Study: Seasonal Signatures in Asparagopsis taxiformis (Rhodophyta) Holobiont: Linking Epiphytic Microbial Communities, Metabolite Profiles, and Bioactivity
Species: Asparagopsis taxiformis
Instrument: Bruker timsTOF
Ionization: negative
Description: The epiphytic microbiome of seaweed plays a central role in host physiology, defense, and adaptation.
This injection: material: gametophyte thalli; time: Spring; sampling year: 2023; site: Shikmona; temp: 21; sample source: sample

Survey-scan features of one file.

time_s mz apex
16 116.951 1.4e3
16 235.905 1.4e3
17 500.815 1.1e3
29 474.905 3.0e3
31 578.954 2.5e3
33 451.003 3.1e3
33 110.941 2.4e3
34 362.942 3.1e3
36 154.891 3.2e3
36 115.025 2.5e3
38 303.025 3.1e3
38 274.994 3.0e3
38 117.004 3.0e3
38 160.977 2.8e3
38 360.976 2.6e3
38 302.989 2.3e3
38 474.993 2.2e3
38 459.016 2.0e3
38 234.976 1.8e3
40 131.003 1.4e3
41 180.842 1.4e3
43 140.919 2.8e3
44 142.917 2.7e3
47 196.959 2.9e3
48 158.985 2.2e3
52 718.315 1.4e3
67 190.919 1.5e3
82 255.233 1.5e3
85 148.962 2.0e3
88 280.906 1.6e3
90 256.891 2.9e3
93 219.907 1.6e3
100 298.902 1.5e3
103 335.853 1.2e3
106 322.863 2.1e3
113 344.851 1.1e3
114 116.951 1.8e3
115 198.954 1.6e3
117 428.826 1.2e3
118 252.893 1.7e3
124 280.905 1.8e3
124 305.875 1.3e3
128 285.879 1.5e3
129 388.834 2.0e3
130 298.901 1.2e3
131 255.233 1.4e3
134 134.924 1.6e3
136 202.028 1.2e3
138 338.861 1.4e3
145 428.827 1.3e3
162 117.929 1.9e3
174 305.875 1.4e3
175 144.976 1.2e3
177 428.827 1.4e3
180 246.929 1.4e3
183 255.233 1.5e3
187 134.923 1.2e3
187 338.861 1.1e3
188 116.951 1.7e3
193 218.007 1.1e3
199 285.879 1.4e3
204 346.847 1.4e3
208 338.862 1.5e3
211 255.233 1.5e3
215 361.866 1.2e3
217 264.926 1.9e3
219 304.919 1.2e3
220 255.902 1.1e3
222 428.828 1.6e3
222 494.799 1.4e3
223 341.869 1.3e3
224 291.897 1.1e3
229 370.890 1.2e3
230 346.847 1.4e3
233 144.976 2.9e3
233 198.954 1.0e3
235 235.905 2.4e3
235 494.800 1.3e3
240 134.924 1.3e3
241 244.906 1.3e3
243 262.908 2.0e3
244 156.943 2.8e3
244 306.898 2.4e3
244 246.930 1.6e3
244 255.902 1.3e3
248 308.884 1.8e3
250 204.971 1.2e3
251 341.869 1.3e3
253 434.844 2.4e3
253 361.867 1.4e3
260 364.874 1.7e3
260 344.878 1.3e3
264 361.866 1.6e3
265 451.329 2.4e3
266 500.815 1.8e3
266 426.751 1.6e3
276 416.842 1.2e3
281 172.843 1.3e3
282 291.896 1.7e3
290 235.905 1.5e3
